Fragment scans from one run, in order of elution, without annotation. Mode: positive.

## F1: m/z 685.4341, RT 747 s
m/z 相対強度
153.0536 0.036
174.0554 0.032
193.0928 0.040
195.0982 0.033
209.0828 0.034
237.1153 0.056
269.1395 0.036
295.1557 0.037
301.2086 0.036
321.1531 0.039
323.1081 0.033
323.1518 0.038
325.1617 0.035
327.1393 0.035
352.2052 0.035
381.1642 0.032
427.2461 0.039
481.0641 0.036
483.2548 0.034
484.2418 0.032
521.1453 0.034
615.4918 0.733
616.4228 0.045
616.4966 0.254
617.5099 0.069
628.5643 0.039
665.4860 0.034
685.4334 1.000

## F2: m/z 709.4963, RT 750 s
m/z 相対強度
90.9820 0.036
123.0471 0.045
135.0028 0.032
159.9688 0.033
208.1021 0.033
217.1228 0.031
226.9471 0.038
235.1284 0.032
279.1168 0.047
295.1850 0.040
311.1397 0.031
325.2126 0.055
335.1349 0.053
349.1606 0.033
353.1956 0.044
355.1201 0.039
393.2472 0.032
495.2704 0.045
551.3216 0.124
552.3240 0.055
607.3871 0.073
608.4014 0.058
641.5101 1.000
642.5166 0.263
643.5112 0.111
663.4556 0.045
664.4509 0.031
707.5532 0.045

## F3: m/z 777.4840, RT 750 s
m/z 相対強度
109.0565 0.053
162.9963 0.062
209.0825 0.056
251.1159 0.054
261.0695 0.053
270.9777 0.050
325.2148 0.113
375.1312 0.050
381.1761 0.063
389.3134 0.060
398.1500 0.060
401.1858 0.050
445.1789 0.054
471.3285 0.050
641.5066 1.000
642.5137 0.451
643.5093 0.148

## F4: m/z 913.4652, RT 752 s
m/z 相対強度
158.9636 0.100
162.0492 0.072
195.0500 0.038
226.9495 1.000
227.9500 0.046
230.9843 0.063
294.9414 0.135
865.0522 0.047

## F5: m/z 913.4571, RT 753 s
m/z 相対強度
158.9680 0.106
193.0850 0.038
226.9523 1.000
247.0695 0.036
294.9366 0.132
641.4913 0.033

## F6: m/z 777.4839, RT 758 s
m/z 相対強度
86.1085 0.052
107.9695 0.059
116.9927 0.050
123.0461 0.066
158.9667 0.060
161.1167 0.050
162.9917 0.094
175.0270 0.052
179.0680 0.055
217.0858 0.050
235.1199 0.060
277.1839 0.055
293.1343 0.062
297.1318 0.057
319.1716 0.063
323.1513 0.067
340.0135 0.059
411.2099 0.059
429.2180 0.050
447.2372 0.067
458.1873 0.056
467.3002 0.056
641.3455 0.051
641.5113 1.000
642.5089 0.300
643.4994 0.076
683.5427 0.051
773.7302 0.103

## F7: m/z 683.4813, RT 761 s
m/z 相対強度
105.0579 0.044
183.0641 0.055
197.0823 0.073
210.0856 0.042
221.1158 0.063
229.1140 0.044
250.0772 0.044
253.1176 0.048
262.1229 0.046
265.1027 0.068
265.1365 0.053
293.1360 0.042
295.1124 0.046
307.1668 0.043
311.1338 0.084
311.2601 0.055
325.1501 0.059
339.1772 0.048
379.1596 0.045
383.1949 0.052
440.1902 0.044
507.2296 0.044
551.3291 0.046
585.4821 0.041
607.3868 0.064
615.4925 1.000
616.4999 0.383
617.5037 0.133

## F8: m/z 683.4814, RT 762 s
m/z 相対強度
123.0429 0.041
179.1164 0.038
192.0745 0.043
193.1191 0.037
195.0935 0.033
209.1164 0.041
229.0461 0.034
235.1311 0.050
251.1215 0.037
279.1966 0.038
291.1691 0.040
303.2296 0.078
305.1579 0.046
312.2641 0.043
313.2708 0.060
321.1675 0.041
323.1388 0.048
335.2435 0.038
337.2722 0.061
338.2619 0.038
342.1655 0.037
419.2012 0.035
435.2820 0.033
607.3704 0.037
608.3832 0.058
615.4905 1.000
616.4952 0.410
617.4921 0.120

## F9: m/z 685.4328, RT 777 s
m/z 相対強度
99.0857 0.040
116.0161 0.049
121.0675 0.051
123.0461 0.061
135.0084 0.070
149.0568 0.045
162.0519 0.055
163.0791 0.095
163.9969 0.040
179.0740 0.071
181.0777 0.047
211.0947 0.046
226.9572 0.061
247.1661 0.050
252.1223 0.043
267.1010 0.042
309.1679 0.050
328.1146 0.051
340.1455 0.054
376.2757 0.050
377.2795 0.043
414.8711 0.044
615.4728 0.074
616.4930 0.069
617.4786 0.058
619.5351 0.040
664.5186 0.042
685.4311 1.000

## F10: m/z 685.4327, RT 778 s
m/z 相対強度
123.0460 0.049
136.0099 0.048
156.9846 0.051
159.9883 0.064
164.0036 0.044
176.0663 0.071
181.0880 0.048
183.0657 0.096
197.0837 0.075
198.9973 0.066
211.0921 0.050
215.1137 0.056
225.0982 0.053
237.1050 0.098
255.1175 0.053
267.1202 0.061
295.1532 0.052
327.1895 0.045
419.2032 0.056
481.2585 0.060
483.2357 0.046
527.1640 0.061
571.1888 0.048
574.4939 0.050
615.4952 0.123
616.4867 0.078
683.6613 0.053
685.4340 1.000

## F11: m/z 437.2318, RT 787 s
m/z 相対強度
129.0355 0.066
135.0062 0.140
151.1462 0.063
165.0141 0.063
193.0856 0.059
195.1021 0.074
221.1180 0.054
235.0916 0.055
237.1111 0.146
263.1640 0.063
289.1450 0.064
318.2559 0.069
327.3429 0.067
377.2181 0.065
435.2206 0.066
435.3145 0.054
437.2355 1.000

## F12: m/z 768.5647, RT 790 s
m/z 相対強度
119.0899 0.042
123.0404 0.050
129.0940 0.053
133.0871 0.053
136.0872 0.048
137.0584 0.050
143.0843 0.057
161.1355 0.064
164.0087 0.485
184.0729 1.000
195.0025 0.120
200.9544 0.048
223.0551 0.060
226.9503 0.045
331.0797 0.055
339.2862 0.088
472.2135 0.044
587.4852 0.050
605.5428 0.064
614.7432 0.051
625.5179 0.092
627.5206 0.328
628.5402 0.141
629.5569 0.061
723.4827 0.053
725.5063 0.044
726.5227 0.058
766.5564 0.056

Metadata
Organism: Mus musculus
MS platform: maXis 4G
Material: jejunum
Treatment: taurocholic acid gavage
Extract: methanol-water (7:3)
Project: Bile acids gavage experiment
Tags: bile acids, mice
